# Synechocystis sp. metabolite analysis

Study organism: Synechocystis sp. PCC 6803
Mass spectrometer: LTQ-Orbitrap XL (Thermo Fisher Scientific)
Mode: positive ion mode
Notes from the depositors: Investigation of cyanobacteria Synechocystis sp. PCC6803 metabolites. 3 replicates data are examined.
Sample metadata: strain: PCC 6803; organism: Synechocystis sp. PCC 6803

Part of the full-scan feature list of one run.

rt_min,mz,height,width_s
25.43,223.988,8.9e4,364
25.48,589.963,8.9e4,107
25.48,541.948,4.5e4,55
25.48,811.272,4.4e4,80
25.53,846.309,1.2e5,29
25.53,196.596,1.0e5,13
25.53,584.089,7.5e4,42
25.53,609.128,6.0e4,29
25.53,309.131,4.2e4,417
25.59,566.194,1.2e5,19
25.59,376.146,7.1e4,19
25.59,544.055,6.2e4,35
25.59,810.371,4.2e4,35
25.59,566.037,3.9e4,35
25.59,378.046,3.9e4,42
25.64,218.186,5.4e4,35
25.64,346.041,4.4e4,32
25.64,413.164,3.7e4,16
25.69,277.509,1.5e5,35
25.69,200.176,5.3e4,39
25.69,1059.957,5.1e4,32
25.69,641.956,3.5e4,94
25.75,619.974,2.2e5,107
25.75,590.089,5.7e4,71
25.75,591.020,5.5e4,81
25.75,372.941,3.5e4,126
25.75,818.914,3.4e4,213
25.80,589.044,1.4e5,97
25.80,235.185,8.8e4,19
25.80,231.121,8.5e4,22
25.80,235.175,7.9e4,71
25.80,810.445,7.7e4,26
25.80,181.095,7.3e4,22
25.80,553.930,6.3e4,223
25.80,810.381,5.6e4,81
25.80,186.160,3.8e4,36
25.80,376.048,3.7e4,45
25.80,609.258,3.4e4,193
25.80,376.028,3.3e4,35
25.80,1123.718,3.2e4,35
